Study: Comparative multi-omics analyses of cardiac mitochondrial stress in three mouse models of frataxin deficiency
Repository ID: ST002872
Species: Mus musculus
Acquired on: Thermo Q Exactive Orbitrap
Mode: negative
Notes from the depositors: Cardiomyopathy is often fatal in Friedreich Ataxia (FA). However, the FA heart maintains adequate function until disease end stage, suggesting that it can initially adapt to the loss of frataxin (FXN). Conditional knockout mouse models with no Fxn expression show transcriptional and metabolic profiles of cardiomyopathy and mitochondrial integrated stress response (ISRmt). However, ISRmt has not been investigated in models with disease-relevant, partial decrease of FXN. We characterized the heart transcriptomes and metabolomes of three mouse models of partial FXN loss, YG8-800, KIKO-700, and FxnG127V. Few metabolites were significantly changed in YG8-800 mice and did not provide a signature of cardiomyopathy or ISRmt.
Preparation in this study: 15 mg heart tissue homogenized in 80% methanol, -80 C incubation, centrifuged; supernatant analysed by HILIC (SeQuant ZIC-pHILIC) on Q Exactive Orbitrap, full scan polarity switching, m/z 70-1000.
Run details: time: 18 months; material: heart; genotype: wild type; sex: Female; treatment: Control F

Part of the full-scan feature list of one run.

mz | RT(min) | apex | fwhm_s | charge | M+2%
134.017 | 13.24 | 3.8e6 | 16 | - | -
275.021 | 13.24 | 2.4e6 | 14 | 1 | 2
274.025 | 13.24 | 5.3e5 | 14 | 1 | 40
308.992 | 13.26 | 3.5e5 | 11 | 1 | 9
133.019 | 13.28 | 5.7e5 | 18 | - | -
71.014 | 13.28 | 3.1e5 | 23 | - | -
115.004 | 13.30 | 5.0e6 | 13 | 1 | 1
149.994 | 13.30 | 3.4e6 | 296 | 1 | 1
119.035 | 13.30 | 2.2e6 | 296 | - | -
168.991 | 13.30 | 2.7e5 | 20 | - | -
460.027 | 13.30 | 2.2e5 | 15 | 1 | -
133.055 | 13.30 | 2.2e5 | 14 | - | -
132.974 | 13.30 | 2.0e5 | 10 | - | -
362.050 | 13.32 | 2.0e6 | 14 | 1 | 2
565.047 | 13.39 | 1.4e6 | 16 | 1 | 5
88.004 | 13.39 | 1.2e6 | 38 | - | -
259.022 | 13.43 | 2.5e6 | 16 | 1 | 2
89.024 | 13.47 | 5.2e6 | 6 | - | -
151.015 | 13.47 | 9.7e5 | 254 | - | -
109.004 | 13.49 | 2.3e6 | 233 | - | -
356.999 | 13.49 | 5.6e5 | 16 | 1 | -
165.019 | 13.55 | 2.1e5 | 18 | 1 | -
89.024 | 13.58 | 4.7e6 | 5 | - | -
505.988 | 13.60 | 6.8e5 | 24 | 1 | 4
89.024 | 13.66 | 4.7e6 | 8 | - | -
423.022 | 13.68 | 2.7e5 | 11 | 1 | -
306.940 | 13.68 | 2.2e5 | 15 | 1 | -
207.014 | 13.72 | 2.7e6 | 20 | 1 | -
338.066 | 13.72 | 1.9e5 | 22 | - | -
135.030 | 13.75 | 5.8e6 | 25 | 1 | -
305.068 | 13.85 | 3.3e6 | 13 | 2 | -
611.144 | 13.85 | 3.1e6 | 14 | 1 | 9
633.126 | 13.85 | 2.4e5 | 15 | 1 | 9
306.066 | 13.85 | 2.3e5 | 13 | 2 | -
709.121 | 13.85 | 1.9e5 | 16 | 1 | 12
89.024 | 13.89 | 4.6e6 | 11 | - | -
209.030 | 13.93 | 1.9e5 | 28 | - | -
195.992 | 13.96 | 2.4e5 | 19 | - | -
89.024 | 14.02 | 4.7e6 | 8 | - | -
184.985 | 14.04 | 3.0e5 | 22 | - | -
665.068 | 14.19 | 3.7e5 | 17 | 1 | 8
332.030 | 14.24 | 8.1e5 | 17 | 2 | -
271.057 | 14.32 | 2.4e5 | 14 | 1 | -
289.068 | 14.34 | 9.5e5 | 14 | 1 | -
89.024 | 14.36 | 4.6e6 | 8 | - | -
205.035 | 14.43 | 3.4e5 | 19 | 1 | -
535.084 | 14.45 | 6.4e5 | 21 | 1 | -
387.035 | 14.45 | 5.1e5 | 6 | 1 | -
88.988 | 14.45 | 4.3e5 | 17 | - | -
371.538 | 14.51 | 2.7e5 | 15 | 2 | -
535.585 | 14.51 | 2.7e5 | 21 | - | -
366.026 | 14.51 | 1.9e5 | 15 | - | -
216.909 | 14.54 | 3.7e5 | 15 | - | -
264.942 | 14.54 | 2.8e5 | 13 | - | -
194.927 | 14.56 | 5.3e6 | 13 | 1 | 9
96.960 | 14.58 | 2.5e6 | 17 | - | -
336.016 | 14.60 | 5.5e5 | 17 | 1 | 4
196.885 | 14.62 | 3.3e5 | 17 | - | -
205.000 | 14.62 | 2.0e5 | 120 | 1 | -
254.981 | 14.71 | 1.9e5 | 22 | - | -
89.024 | 14.73 | 4.4e6 | 14 | - | -
138.970 | 14.73 | 1.9e5 | 14 | - | -
194.906 | 14.75 | 2.8e5 | 17 | - | -
88.004 | 14.88 | 1.1e6 | 58 | - | -
89.024 | 14.90 | 4.4e6 | 14 | - | -
88.004 | 14.97 | 1.0e6 | 8 | - | -
129.019 | 14.99 | 1.1e6 | 30 | 1 | -
122.025 | 14.99 | 4.7e5 | 149 | - | -
191.019 | 15.01 | 1.5e7 | 28 | 1 | 1
173.009 | 15.01 | 2.0e6 | 17 | 1 | 1
111.009 | 15.01 | 6.5e5 | 39 | - | -
294.993 | 15.01 | 2.7e5 | 27 | 1 | -
217.003 | 15.03 | 3.7e5 | 278 | - | -
89.024 | 15.09 | 4.0e6 | 9 | - | -
112.999 | 15.09 | 4.5e5 | 256 | - | -
141.017 | 15.20 | 1.1e6 | 153 | - | -
155.002 | 15.20 | 1.9e5 | 31 | - | -
88.004 | 15.24 | 1.1e6 | 15 | - | -
230.529 | 15.31 | 8.9e5 | 15 | 2 | -
462.066 | 15.31 | 5.6e5 | 15 | 1 | 5
89.024 | 15.55 | 4.1e6 | 12 | - | -
179.014 | 15.70 | 4.6e5 | 144 | - | -
145.098 | 15.76 | 2.6e6 | 23 | 1 | -
105.019 | 15.78 | 5.5e5 | 382 | - | -
155.002 | 15.87 | 2.0e5 | 126 | - | -
89.024 | 15.93 | 4.0e6 | 17 | - | -
179.014 | 16.06 | 5.2e5 | 22 | - | -
124.007 | 16.19 | 2.9e5 | 5 | - | -
173.104 | 16.30 | 2.2e6 | 26 | 1 | -
122.025 | 16.34 | 4.9e5 | 62 | - | -
177.040 | 16.36 | 3.8e6 | 379 | - | -
112.985 | 16.36 | 3.3e6 | 382 | - | -
91.004 | 16.36 | 2.6e5 | 314 | - | -
89.024 | 16.45 | 3.6e6 | 6 | - | -
89.024 | 16.49 | 4.1e6 | 16 | - | -
88.004 | 16.49 | 1.1e6 | 80 | - | -
124.007 | 16.56 | 2.9e5 | 5 | - | -
179.014 | 16.60 | 5.5e5 | 25 | - | -
194.906 | 16.64 | 8.8e5 | 79 | - | -
179.014 | 16.69 | 5.5e5 | 5 | - | -
89.024 | 16.71 | 4.0e6 | 8 | - | -
89.024 | 16.88 | 3.5e6 | 5 | - | -
138.019 | 16.88 | 3.3e5 | 547 | - | -
122.025 | 16.90 | 5.1e5 | 17 | - | -
117.929 | 17.01 | 2.0e5 | 74 | - | -
89.024 | 17.06 | 3.7e6 | 7 | - | -
116.928 | 17.12 | 1.7e6 | 75 | - | -
124.007 | 17.14 | 2.7e5 | 5 | - | -
134.895 | 17.19 | 1.6e6 | 72 | - | -
136.891 | 17.19 | 5.0e5 | 72 | - | -
109.041 | 17.27 | 4.8e5 | 387 | - | -
124.007 | 17.27 | 4.4e5 | 4 | - | -
137.035 | 17.27 | 2.4e5 | 432 | - | -
87.009 | 17.34 | 6.5e5 | 288 | - | -
122.025 | 17.34 | 5.1e5 | 26 | 1 | -
127.015 | 17.34 | 4.7e5 | 365 | - | -
75.009 | 17.36 | 1.1e6 | 260 | - | -
89.024 | 17.38 | 3.9e6 | 5 | - | -
221.024 | 17.43 | 7.1e5 | 211 | - | -
121.029 | 17.45 | 1.1e6 | 91 | - | -
163.025 | 17.49 | 7.5e5 | 442 | - | -
127.001 | 17.49 | 5.2e5 | 72 | - | -
207.009 | 17.49 | 2.1e5 | 163 | - | -
